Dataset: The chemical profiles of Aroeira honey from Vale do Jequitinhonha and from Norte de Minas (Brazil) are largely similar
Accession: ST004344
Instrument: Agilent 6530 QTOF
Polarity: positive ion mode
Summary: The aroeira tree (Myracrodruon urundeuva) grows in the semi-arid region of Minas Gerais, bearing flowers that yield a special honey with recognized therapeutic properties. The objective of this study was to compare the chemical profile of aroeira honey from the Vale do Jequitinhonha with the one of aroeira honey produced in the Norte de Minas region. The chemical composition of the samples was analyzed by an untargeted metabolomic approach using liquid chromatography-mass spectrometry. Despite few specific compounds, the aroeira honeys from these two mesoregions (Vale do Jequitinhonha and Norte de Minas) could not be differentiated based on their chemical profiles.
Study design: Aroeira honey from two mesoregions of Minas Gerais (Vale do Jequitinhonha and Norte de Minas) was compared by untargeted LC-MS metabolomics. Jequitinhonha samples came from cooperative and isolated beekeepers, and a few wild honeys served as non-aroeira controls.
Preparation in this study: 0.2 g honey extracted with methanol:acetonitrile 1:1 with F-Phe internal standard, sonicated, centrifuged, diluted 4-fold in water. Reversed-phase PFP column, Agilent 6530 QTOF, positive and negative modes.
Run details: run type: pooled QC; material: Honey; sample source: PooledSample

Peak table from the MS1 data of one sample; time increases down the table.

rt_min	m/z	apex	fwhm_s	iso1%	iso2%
8.86	334.106	1.5e3	34	-	-
8.86	353.117	1.1e3	4	-	-
8.86	175.005	1.1e3	7	-	-
8.86	356.077	1.1e3	3	-	-
8.87	425.053	3.9e3	5	-	-
8.87	254.951	3.3e3	5	-	-
8.87	156.034	2.7e3	5	-	-
8.87	329.171	2.6e3	6	-	-
8.87	193.017	2.0e3	6	-	-
8.87	207.032	1.9e3	9	-	-
8.87	407.139	1.8e3	6	-	-
8.87	359.133	1.6e3	9	-	-
8.87	119.050	1.6e3	6	-	-
8.87	307.153	1.4e3	8	-	-
8.87	178.086	1.3e3	5	-	-
8.87	441.298	1.2e3	11	-	-
8.87	805.134	1.2e3	4	-	-
8.88	159.041	4.2e3	5	-	-
8.88	607.111	4.2e3	3	35	-
8.88	401.034	3.9e3	4	28	-
8.88	205.018	3.4e3	4	-	-
8.88	369.082	3.0e3	5	-	-
8.88	253.030	2.9e3	4	-	-
8.88	629.092	2.5e3	4	52	-
8.88	589.195	2.3e3	3	-	-
8.88	449.078	2.1e3	4	-	-
8.88	357.117	2.1e3	3	-	-
8.88	143.047	1.9e3	5	-	-
8.88	623.076	1.9e3	4	-	-
8.88	102.507	1.9e3	3	-	-
8.88	317.116	1.9e3	6	-	-
8.88	429.168	1.7e3	9	45	-
8.88	381.142	1.6e3	6	-	-
8.88	401.075	1.6e3	5	-	-
8.88	210.961	1.5e3	5	-	-
8.88	370.084	1.4e3	3	-	-
8.88	538.138	1.4e3	4	-	-
8.88	833.135	1.2e3	3	-	-
8.88	225.000	1.2e3	7	-	-
8.88	136.050	1.2e3	8	-	-
8.88	148.990	1.1e3	6	-	-
8.88	148.037	1.1e3	5	-	-
8.88	135.044	4.9e3	7	-	-
8.88	236.986	4.3e3	5	-	-
8.88	403.071	4.0e3	5	-	-
8.88	208.990	4.0e3	6	-	-
8.88	209.115	3.4e3	8	-	-
8.88	225.034	3.1e3	6	-	-
8.88	205.034	3.1e3	4	-	-
8.88	431.070	2.3e3	5	-	-
8.88	105.040	2.2e3	6	-	-
8.88	345.149	2.0e3	4	-	-
8.88	583.134	1.9e3	5	29	-
8.88	287.109	1.9e3	8	-	-
8.88	365.109	1.7e3	5	-	-
8.88	256.948	1.6e3	4	-	-
8.88	347.083	1.5e3	13	-	-
8.88	107.049	1.4e3	5	-	-
8.88	266.136	1.2e3	4	-	-
8.88	176.039	1.1e3	4	-	-
8.89	238.980	3.0e3	8	-	-
8.89	287.112	2.2e3	5	-	-
8.89	321.094	2.2e3	3	-	-
8.89	943.992	1.9e3	5	-	-
8.89	455.152	1.6e3	6	-	-
8.89	261.127	1.4e3	6	-	-
8.89	108.057	1.3e3	9	-	-
8.89	303.016	1.1e3	5	-	-
8.90	499.144	4.1e3	5	30	-
8.90	513.159	2.4e3	5	-	-
8.90	223.003	1.8e3	7	-	-
8.90	535.235	1.4e3	6	-	-
8.90	355.123	1.1e3	5	-	-
8.90	266.983	1.1e3	3	-	-
8.91	195.092	3.0e3	4	-	-
8.91	243.003	1.1e3	4	-	-
8.92	324.134	1.1e3	8	-	-
8.92	389.169	1.1e3	3	-	-
8.93	175.122	2.0e3	4	-	-
8.93	115.055	1.5e3	5	-	-
8.93	170.070	1.2e3	4	-	-
8.93	196.096	1.2e3	4	-	-
8.94	130.065	4.3e3	5	-	-
8.94	116.071	1.2e3	8	-	-
8.94	242.118	1.1e3	4	-	-
8.94	329.114	1.1e3	10	-	-
8.94	107.073	3.1e3	23	-	-
8.94	299.104	2.8e3	4	-	-
8.94	107.051	1.3e3	5	-	-
8.94	337.095	1.3e3	4	-	-
8.94	343.132	1.1e3	7	-	-
8.94	277.170	1.1e3	3	-	-
8.95	337.088	1.2e3	5	-	-
8.95	216.981	1.1e3	17	-	-
8.95	355.072	1.1e3	4	-	-
8.96	151.076	1.9e3	4	-	-
8.96	365.162	1.1e3	7	-	-
8.97	200.165	1.2e3	8	-	-
8.98	240.943	2.9e3	152	-	-
8.98	351.133	2.5e3	6	-	-
8.98	327.201	2.4e3	5	-	-
8.98	133.065	2.1e3	5	-	-
8.99	118.065	5.0e3	6	-	-
8.99	104.050	1.8e3	6	-	-
8.99	409.155	1.1e3	5	-	-
8.99	117.058	4.5e3	5	-	-
8.99	128.050	2.8e3	5	-	-
8.99	351.137	2.0e3	5	-	-
8.99	105.045	1.8e3	4	-	-
8.99	289.092	1.7e3	5	-	-
8.99	384.157	1.2e3	6	-	-
8.99	264.121	1.2e3	4	-	-
8.99	345.150	1.1e3	9	-	-
9.00	451.214	3.2e3	3	-	-
9.00	461.242	1.4e3	3	-	-
9.00	127.007	1.2e3	5	-	-
9.00	325.074	1.2e3	4	-	-
9.00	323.025	1.1e3	3	-	-
9.00	243.090	1.1e3	4	-	-
9.01	135.117	4.9e3	5	-	-
9.01	263.073	2.0e3	5	-	-
9.01	264.125	1.6e3	7	-	-
9.01	209.085	1.5e3	6	-	-
9.01	321.032	1.4e3	3	-	-
9.01	255.095	1.4e3	4	-	-
9.01	247.095	1.3e3	5	-	-
9.01	437.236	1.3e3	3	-	-
9.01	245.077	1.1e3	4	-	-
9.02	218.118	1.9e3	11	-	-
9.02	435.236	1.6e3	4	-	-
9.02	265.069	1.1e3	6	-	-
9.02	273.183	1.1e3	7	-	-
9.03	195.157	2.5e3	4	-	-
9.03	303.107	2.0e3	3	-	-
9.03	287.111	1.9e3	7	-	-
9.03	329.172	1.9e3	13	-	-
9.03	111.080	1.2e3	4	-	-
9.03	143.002	1.2e3	5	-	-
9.03	113.061	1.1e3	6	-	-
9.04	239.126	2.3e3	4	-	-
9.04	257.126	2.3e3	7	-	-
9.04	123.117	1.7e3	5	-	-
9.04	279.160	1.3e3	12	-	-
9.04	111.045	1.1e3	9	-	-
9.05	221.117	1.7e3	4	-	-
9.05	225.110	2.5e3	10	-	-
9.06	363.163	3.1e3	4	-	-
9.06	245.136	2.7e3	9	-	-
9.06	244.942	2.0e3	54	-	-
9.06	167.034	1.3e3	15	-	-
9.06	170.995	1.2e3	24	-	-
9.06	281.138	1.1e3	4	-	-
9.07	161.060	1.9e3	11	-	-
9.07	285.162	1.7e3	5	-	-
9.07	116.931	1.4e3	27	-	-
9.07	445.795	1.4e3	17	-	-
9.08	299.102	4.3e3	5	-	-
9.08	215.127	1.1e3	4	-	-
9.09	263.137	1.9e3	5	-	-
9.09	300.110	1.4e3	3	-	-
9.09	353.303	1.2e3	22	-	-
9.10	275.147	2.4e3	6	-	-
9.10	284.106	1.6e3	6	-	-
9.10	329.115	1.5e3	7	-	-
9.10	152.980	1.2e3	9	-	-
9.10	276.160	1.7e3	7	-	-
9.10	241.947	1.5e3	5	-	-
9.11	195.093	2.1e3	3	-	-
9.11	149.095	1.8e3	7	-	-
9.11	167.107	1.8e3	4	-	-
9.11	249.112	1.3e3	3	-	-
9.11	339.167	1.2e3	3	-	-
9.11	264.121	1.1e3	3	-	-
9.12	267.120	3.1e3	5	-	-
9.13	366.117	2.7e3	5	-	-
9.13	344.134	2.5e3	4	-	-
9.13	359.131	2.1e3	5	-	-
9.13	108.082	1.3e3	11	-	-
9.13	372.159	1.3e3	3	-	-
9.13	343.135	1.1e3	7	-	-
9.13	158.155	1.1e3	26	-	-
9.14	407.179	1.1e3	6	-	-
9.15	488.156	1.9e3	4	-	-
9.15	349.097	1.5e3	12	-	-
9.15	261.128	1.5e3	4	-	-
9.15	313.121	1.2e3	20	-	-
9.15	120.908	1.1e3	16	-	-
9.15	455.154	3.6e3	4	-	-
9.16	309.123	2.0e3	4	-	-
9.16	149.057	1.7e3	3	-	-
9.16	176.986	1.7e3	5	-	-
9.16	357.118	1.6e3	5	-	-
9.16	223.094	1.5e3	7	-	-
9.16	144.080	1.4e3	8	-	-
9.16	105.036	1.1e3	6	-	-
9.17	357.207	1.3e3	5	-	-
9.17	425.135	1.2e3	3	-	-
9.18	121.029	3.2e3	8	-	-
9.18	315.152	1.9e3	7	-	-
9.18	119.087	1.8e3	7	-	-
